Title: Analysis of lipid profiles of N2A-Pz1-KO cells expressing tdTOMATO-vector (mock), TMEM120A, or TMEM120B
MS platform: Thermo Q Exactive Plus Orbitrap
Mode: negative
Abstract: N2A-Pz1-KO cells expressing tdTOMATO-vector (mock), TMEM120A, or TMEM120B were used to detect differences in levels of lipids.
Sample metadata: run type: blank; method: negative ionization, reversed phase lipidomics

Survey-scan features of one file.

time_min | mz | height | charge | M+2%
22.23 | 716.9975 | 8.0e4 | - | -
22.23 | 322.0002 | 7.1e4 | - | -
22.23 | 497.0013 | 5.7e4 | - | -
22.23 | 430.0318 | 5.1e4 | - | -
22.23 | 269.0128 | 3.9e4 | - | -
22.23 | 378.9554 | 3.6e4 | - | -
22.23 | 486.9873 | 3.6e4 | - | -
22.23 | 692.9921 | 3.4e4 | - | -
22.23 | 416.0160 | 3.2e4 | - | -
22.23 | 229.0307 | 3.1e4 | - | -
22.23 | 691.9988 | 2.9e4 | - | -
22.23 | 569.9802 | 2.9e4 | - | -
22.23 | 1003.0377 | 2.5e4 | - | -
22.23 | 228.0344 | 2.0e4 | - | -
22.23 | 321.0178 | 2.0e4 | - | -
22.23 | 580.0220 | 1.9e4 | - | -
22.24 | 400.9982 | 4.6e4 | - | -
22.24 | 212.9472 | 4.0e4 | - | -
22.24 | 460.9585 | 3.9e4 | - | -
22.24 | 921.0348 | 3.8e4 | - | -
22.24 | 200.9609 | 3.0e4 | - | -
22.24 | 376.9533 | 2.8e4 | - | -
22.24 | 812.0539 | 2.8e4 | - | -
22.24 | 702.9822 | 2.7e4 | - | -
22.24 | 290.0292 | 2.3e4 | - | -
22.24 | 568.9910 | 2.0e4 | - | -
22.24 | 345.0153 | 1.8e4 | - | -
22.25 | 839.0333 | 7.2e4 | - | -
22.25 | 579.0045 | 7.1e4 | - | -
22.25 | 855.0048 | 5.0e4 | - | -
22.25 | 895.0213 | 4.7e4 | - | -
22.25 | 383.0126 | 4.2e4 | - | -
22.25 | 334.0131 | 3.6e4 | - | -
22.25 | 530.0395 | 3.5e4 | - | -
22.25 | 621.0246 | 3.5e4 | - | -
22.25 | 907.0192 | 3.4e4 | - | -
22.25 | 253.0305 | 3.3e4 | - | -
22.25 | 335.0334 | 3.3e4 | - | -
22.25 | 417.0366 | 3.1e4 | - | -
22.25 | 664.9826 | 2.9e4 | - | -
22.25 | 226.0576 | 2.7e4 | - | -
22.25 | 483.0009 | 2.5e4 | - | -
22.25 | 506.0839 | 2.3e4 | - | -
22.25 | 498.0188 | 2.3e4 | - | -
22.25 | 315.0482 | 2.2e4 | - | -
22.25 | 274.0544 | 2.2e4 | - | -
22.25 | 206.0101 | 2.2e4 | - | -
22.25 | 446.9693 | 2.2e4 | - | -
22.25 | 241.9787 | 2.0e4 | - | -
22.26 | 220.9906 | 7.1e4 | - | -
22.26 | 322.9814 | 5.7e4 | - | -
22.26 | 418.9738 | 4.8e4 | - | -
22.26 | 730.0499 | 4.2e4 | - | -
22.26 | 325.0165 | 4.0e4 | - | -
22.26 | 582.9801 | 3.7e4 | - | -
22.26 | 375.0145 | 3.4e4 | - | -
22.26 | 453.0554 | 3.4e4 | - | -
22.26 | 515.0217 | 3.3e4 | - | -
22.26 | 458.9563 | 3.0e4 | - | -
22.26 | 531.0351 | 2.2e4 | - | -
22.26 | 384.9968 | 2.1e4 | - | -
22.26 | 694.0474 | 2.0e4 | - | -
22.26 | 380.9249 | 2.0e4 | - | -
22.26 | 296.9525 | 1.8e4 | - | -
22.27 | 322.9949 | 6.4e4 | - | -
22.27 | 648.0461 | 6.3e4 | - | -
22.27 | 775.0490 | 4.1e4 | - | -
22.27 | 500.9766 | 3.6e4 | - | -
22.27 | 294.9502 | 3.2e4 | - | -
22.27 | 613.0032 | 3.1e4 | - | -
22.27 | 746.9867 | 3.1e4 | - | -
22.27 | 405.9743 | 3.0e4 | - | -
22.27 | 571.0259 | 2.8e4 | - | -
22.27 | 289.9927 | 2.4e4 | - | -
22.28 | 610.9605 | 6.3e4 | - | -
22.28 | 661.0075 | 6.2e4 | - | -
22.28 | 342.0779 | 5.3e4 | - | -
22.28 | 799.0015 | 4.9e4 | - | -
22.28 | 433.0189 | 4.6e4 | - | -
22.28 | 407.0194 | 4.1e4 | - | -
22.28 | 774.9693 | 3.2e4 | - | -
22.28 | 347.0111 | 2.3e4 | - | -
22.28 | 596.9446 | 2.2e4 | - | -
22.28 | 724.9962 | 2.0e4 | - | -
22.28 | 418.9670 | 1.7e4 | - | -
22.28 | 693.0452 | 6.9e4 | - | -
22.28 | 424.0810 | 3.8e4 | - | -
22.28 | 791.0265 | 3.7e4 | - | -
22.28 | 489.0225 | 3.5e4 | - | -
22.28 | 236.9922 | 3.4e4 | - | -
22.28 | 366.9933 | 3.1e4 | - | -
22.28 | 252.0101 | 3.0e4 | - | -
22.28 | 299.0023 | 2.6e4 | - | -
22.28 | 207.0308 | 2.5e4 | - | -
22.28 | 462.9281 | 2.4e4 | - | -
22.28 | 470.0245 | 2.4e4 | - | -
22.28 | 695.0064 | 2.3e4 | - | -
22.28 | 260.9661 | 2.0e4 | - | -
22.29 | 566.0431 | 7.3e4 | - | -
22.29 | 367.0293 | 5.2e4 | - | -
22.29 | 692.9650 | 4.5e4 | - | -
22.29 | 336.9708 | 3.1e4 | - | -
22.29 | 298.9220 | 2.8e4 | - | -
22.29 | 597.0251 | 2.7e4 | - | -
22.29 | 260.9756 | 2.3e4 | - | -
22.29 | 873.0301 | 2.0e4 | - | -
22.30 | 544.9309 | 1.9e4 | - | -
22.30 | 710.0256 | 1.8e4 | - | -
22.31 | 221.0464 | 2.1e4 | - | -
22.32 | 233.0817 | 3.4e4 | - | -
22.32 | 232.0853 | 2.2e4 | - | -
22.35 | 218.0311 | 5.4e4 | - | -
22.35 | 262.0381 | 1.8e4 | - | -
22.36 | 217.0347 | 2.6e4 | - | -
22.39 | 709.0225 | 5.9e4 | - | -
22.40 | 484.2706 | 6.0e4 | 2 | -
22.40 | 965.5205 | 1.8e4 | - | -
22.40 | 751.0122 | 1.7e4 | - | -
22.41 | 457.2468 | 3.2e4 | 2 | -
22.41 | 339.1396 | 2.0e4 | - | -
22.41 | 481.7485 | 1.8e4 | - | -
22.42 | 220.9960 | 7.3e4 | - | -
22.42 | 219.0275 | 4.4e4 | - | -
22.42 | 546.0187 | 1.9e4 | - | -
22.44 | 483.7642 | 3.9e4 | - | -
22.44 | 338.1318 | 2.9e4 | - | -
22.45 | 669.0064 | 3.1e4 | - | -
22.46 | 201.9576 | 5.2e4 | - | -
22.46 | 481.2467 | 2.7e4 | - | -
22.47 | 204.9425 | 5.2e4 | - | -
22.47 | 642.9922 | 2.6e4 | - | -
22.49 | 560.9894 | 2.5e4 | - | -
22.51 | 587.0036 | 3.5e4 | - | -
22.52 | 204.9424 | 5.1e4 | - | -
22.53 | 231.9785 | 5.4e4 | - | -
22.54 | 245.9837 | 4.5e4 | - | -
22.54 | 203.9460 | 2.9e4 | - | -
22.54 | 204.0263 | 3.1e4 | - | -
22.55 | 396.0201 | 2.5e4 | - | -
22.55 | 358.9342 | 2.1e4 | - | -
22.55 | 785.0098 | 2.0e4 | - | -
22.57 | 605.0236 | 2.2e4 | - | -
22.59 | 276.9312 | 3.2e4 | - | -
22.60 | 343.0370 | 2.8e4 | 1 | -
22.61 | 203.9903 | 3.6e4 | - | -
22.61 | 314.0170 | 3.4e4 | - | -
22.61 | 478.0232 | 2.5e4 | - | -
22.62 | 232.0139 | 6.8e4 | - | -
22.62 | 230.9807 | 5.8e4 | - | -
22.63 | 204.9424 | 6.0e4 | - | -
22.63 | 696.9889 | 3.8e4 | - | -
22.63 | 360.0156 | 2.3e4 | - | -
22.63 | 208.9909 | 2.2e4 | - | -
22.64 | 523.0206 | 4.1e4 | - | -
22.65 | 216.9006 | 3.3e4 | - | -
22.65 | 599.0067 | 1.9e4 | - | -
22.66 | 441.0177 | 6.0e4 | - | -
22.66 | 201.9940 | 3.5e4 | - | -
22.66 | 517.0036 | 2.5e4 | - | -
22.66 | 778.9929 | 1.7e4 | - | -
22.66 | 258.9870 | 2.9e4 | - | -
22.66 | 738.9759 | 1.7e4 | - | -
22.67 | 476.9840 | 2.3e4 | - | -
22.68 | 224.9929 | 3.7e4 | - | -
22.68 | 434.9204 | 1.7e4 | - | -
22.69 | 361.0122 | 3.7e4 | - | -
22.69 | 217.0387 | 2.3e4 | - | -
22.69 | 239.0956 | 1.8e4 | - | -
22.71 | 375.9955 | 7.0e4 | - | -
22.72 | 614.9849 | 4.8e4 | - | -
22.73 | 532.9813 | 5.0e4 | 1 | -
22.73 | 416.9804 | 2.6e4 | - | -
22.73 | 483.0058 | 1.8e4 | - | -
22.74 | 457.9986 | 4.2e4 | - | -
22.74 | 540.0014 | 2.5e4 | - | -
22.74 | 217.0388 | 2.2e4 | - | -
22.75 | 378.9850 | 3.5e4 | - | -
22.75 | 554.9714 | 2.8e4 | - | -
22.77 | 514.9558 | 1.7e4 | - | -
22.78 | 221.9993 | 2.7e4 | - | -
22.79 | 254.9493 | 4.9e4 | - | -
22.79 | 247.0136 | 2.7e4 | - | -
22.80 | 234.9792 | 2.2e4 | - | -
22.81 | 656.9720 | 2.4e4 | - | -
22.83 | 217.1046 | 3.2e4 | - | -
22.83 | 317.9766 | 1.8e4 | - | -
22.85 | 360.9764 | 3.5e4 | - | -
22.85 | 301.0101 | 3.4e4 | - | -
22.85 | 241.9682 | 2.2e4 | - | -
22.86 | 217.0388 | 2.2e4 | - | -
22.86 | 574.9677 | 1.9e4 | - | -
22.97 | 243.9727 | 1.8e4 | - | -
22.98 | 241.9682 | 2.5e4 | - | -
22.98 | 294.9538 | 3.5e4 | - | -
22.99 | 218.9721 | 6.7e4 | - | -
23.01 | 241.9682 | 2.6e4 | - | -
23.04 | 212.9977 | 2.4e4 | - | -
23.05 | 216.9770 | 1.9e4 | - | -
23.08 | 590.9377 | 1.7e4 | - | -
23.15 | 212.9976 | 2.4e4 | - | -
